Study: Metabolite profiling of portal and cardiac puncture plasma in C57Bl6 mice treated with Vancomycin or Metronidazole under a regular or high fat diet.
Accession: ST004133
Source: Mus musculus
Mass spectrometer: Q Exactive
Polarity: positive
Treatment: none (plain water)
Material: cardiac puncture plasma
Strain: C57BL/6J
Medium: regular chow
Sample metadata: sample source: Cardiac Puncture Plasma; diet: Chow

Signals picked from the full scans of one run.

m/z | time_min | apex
79.021 | 13.99 | 2.0e6
128.070 | 13.99 | 1.9e5
102.127 | 14.00 | 2.2e6
125.985 | 14.01 | 7.4e5
102.127 | 14.02 | 2.2e6
171.148 | 14.04 | 5.2e5
79.021 | 14.09 | 2.2e6
135.101 | 14.09 | 2.3e5
167.012 | 14.09 | 5.9e5
102.127 | 14.10 | 2.3e6
75.099 | 14.11 | 3.2e5
102.127 | 14.17 | 2.2e6
259.145 | 14.17 | 1.8e5
102.127 | 14.21 | 2.3e6
79.021 | 14.21 | 2.1e6
167.012 | 14.22 | 6.3e5
102.127 | 14.28 | 2.3e6
79.021 | 14.28 | 2.0e6
159.968 | 14.29 | 3.2e5
102.127 | 14.30 | 2.2e6
79.021 | 14.32 | 2.0e6
146.164 | 14.33 | 6.8e5
171.148 | 14.33 | 5.1e5
79.021 | 14.37 | 2.0e6
102.127 | 14.39 | 2.3e6
79.021 | 14.39 | 2.0e6
102.127 | 14.41 | 2.2e6
79.021 | 14.41 | 2.0e6
75.099 | 14.41 | 4.2e5
167.012 | 14.42 | 6.8e5
146.164 | 14.42 | 6.4e5
75.099 | 14.42 | 3.9e5
128.070 | 14.42 | 1.9e5
102.127 | 14.48 | 2.3e6
125.985 | 14.48 | 7.3e5
102.127 | 14.50 | 2.2e6
171.148 | 14.50 | 4.9e5
79.021 | 14.52 | 2.1e6
125.985 | 14.52 | 7.6e5
167.012 | 14.52 | 6.9e5
135.101 | 14.53 | 2.4e5
102.127 | 14.56 | 2.2e6
79.021 | 14.57 | 2.1e6
171.148 | 14.57 | 5.0e5
128.070 | 14.57 | 2.0e5
118.064 | 14.57 | 2.0e5
79.021 | 14.65 | 2.0e6
75.099 | 14.68 | 3.5e5
103.130 | 14.71 | 1.8e5
102.127 | 14.74 | 2.2e6
79.021 | 14.77 | 1.8e6
102.127 | 14.79 | 2.3e6
128.070 | 14.82 | 1.8e5
102.127 | 14.89 | 2.2e6
100.075 | 14.89 | 1.9e5
182.984 | 14.91 | 1.4e6
125.985 | 14.91 | 7.3e5
167.012 | 14.91 | 6.5e5
171.148 | 14.91 | 5.1e5
144.981 | 14.91 | 3.4e5
79.021 | 14.92 | 1.9e6
102.127 | 14.95 | 2.4e6
102.127 | 14.98 | 2.2e6
79.021 | 14.98 | 1.8e6
75.099 | 15.00 | 3.5e5
128.070 | 15.01 | 1.9e5
102.127 | 15.10 | 2.3e6
167.012 | 15.10 | 6.0e5
102.127 | 15.16 | 2.3e6
79.021 | 15.16 | 1.9e6
171.148 | 15.19 | 4.9e5
102.127 | 15.19 | 2.3e6
128.070 | 15.19 | 1.8e5
79.021 | 15.20 | 1.8e6
135.101 | 15.20 | 2.5e5
206.151 | 15.23 | 4.0e5
79.021 | 15.26 | 1.7e6
79.021 | 15.27 | 1.8e6
102.127 | 15.31 | 2.2e6
125.985 | 15.35 | 7.6e5
102.127 | 15.37 | 2.3e6
167.012 | 15.37 | 6.0e5
171.148 | 15.37 | 5.1e5
102.127 | 15.43 | 2.1e6
167.012 | 15.47 | 6.0e5
79.021 | 15.47 | 1.8e6
167.012 | 15.50 | 6.1e5
125.985 | 15.51 | 7.5e5
125.985 | 15.57 | 7.0e5
167.012 | 15.57 | 6.1e5
102.127 | 15.58 | 2.3e6
75.099 | 15.60 | 3.7e5
75.099 | 15.61 | 3.9e5
125.985 | 15.63 | 6.7e5
102.127 | 15.64 | 2.2e6
79.021 | 15.64 | 1.8e6
171.148 | 15.64 | 4.9e5
125.985 | 15.66 | 7.0e5
75.099 | 15.66 | 4.1e5
79.021 | 15.71 | 1.8e6
167.012 | 15.75 | 6.4e5
167.012 | 15.77 | 6.1e5
128.070 | 15.77 | 1.9e5
75.099 | 15.78 | 4.2e5
102.127 | 15.83 | 2.3e6
158.026 | 15.84 | 1.3e6
102.127 | 15.85 | 2.3e6
167.012 | 15.86 | 6.1e5
79.021 | 15.93 | 1.8e6
125.985 | 15.93 | 7.3e5
167.012 | 15.93 | 5.8e5
